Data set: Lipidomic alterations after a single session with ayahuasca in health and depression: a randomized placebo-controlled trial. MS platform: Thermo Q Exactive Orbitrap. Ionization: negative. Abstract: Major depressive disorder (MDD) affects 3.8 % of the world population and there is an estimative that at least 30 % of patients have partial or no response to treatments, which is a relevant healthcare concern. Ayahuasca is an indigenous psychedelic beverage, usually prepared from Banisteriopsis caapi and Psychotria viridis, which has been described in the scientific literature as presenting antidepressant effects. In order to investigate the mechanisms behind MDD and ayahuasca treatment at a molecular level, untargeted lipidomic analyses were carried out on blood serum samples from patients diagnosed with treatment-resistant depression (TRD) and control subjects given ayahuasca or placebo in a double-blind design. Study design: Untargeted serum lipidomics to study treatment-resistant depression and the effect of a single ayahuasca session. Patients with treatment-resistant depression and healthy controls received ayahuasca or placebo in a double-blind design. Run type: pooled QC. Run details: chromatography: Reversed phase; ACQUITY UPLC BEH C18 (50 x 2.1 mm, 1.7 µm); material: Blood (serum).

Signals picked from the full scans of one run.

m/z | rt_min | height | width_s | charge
529.2691 | 8.67 | 1.9e5 | 16 | -
174.9923 | 8.67 | 1.8e5 | 4 | -
401.2185 | 8.67 | 1.7e5 | 43 | -
431.2277 | 8.67 | 1.7e5 | 5 | -
200.1737 | 8.67 | 1.6e5 | 9 | -
248.0800 | 8.67 | 1.5e5 | 7 | -
561.3252 | 8.67 | 1.4e5 | 5 | -
509.3598 | 8.68 | 4.7e5 | 11 | -
835.5349 | 8.68 | 3.8e5 | 6 | -
116.3283 | 8.68 | 3.5e5 | 61 | -
460.3304 | 8.68 | 3.3e5 | 45 | -
359.1709 | 8.68 | 3.2e5 | 17 | -
495.3177 | 8.68 | 2.8e5 | 9 | -
228.2049 | 8.68 | 2.8e5 | 35 | -
369.3012 | 8.68 | 2.7e5 | 14 | -
447.3341 | 8.68 | 2.7e5 | 14 | -
359.2079 | 8.68 | 1.9e5 | 11 | -
509.3527 | 8.70 | 4.2e5 | 8 | -
336.9643 | 8.70 | 1.8e5 | 13 | -
123.9020 | 8.70 | 1.6e5 | 9 | -
698.3289 | 8.71 | 2.8e5 | 11 | -
172.1423 | 8.71 | 2.6e5 | 51 | -
315.1448 | 8.71 | 2.3e5 | 38 | -
209.0042 | 8.72 | 1.9e5 | 17 | -
116.0799 | 8.72 | 1.9e5 | 17 | -
315.1810 | 8.72 | 1.6e5 | 6 | -
234.9755 | 8.72 | 1.4e5 | 9 | -
372.3038 | 8.73 | 3.2e5 | 5 | -
297.2799 | 8.73 | 3.2e5 | 30 | -
731.4773 | 8.73 | 3.2e5 | 34 | -
621.2077 | 8.73 | 2.9e5 | 46 | -
101.0608 | 8.73 | 2.5e5 | 34 | -
675.5411 | 8.73 | 2.5e5 | 13 | -
485.2621 | 8.73 | 2.4e5 | 7 | -
270.2522 | 8.73 | 2.4e5 | 25 | -
378.0586 | 8.73 | 2.1e5 | 5 | -
224.9929 | 8.73 | 2.0e5 | 23 | -
789.6121 | 8.73 | 1.9e5 | 5 | -
282.2520 | 8.73 | 1.8e5 | 12 | -
318.0367 | 8.74 | 4.8e5 | 6 | -
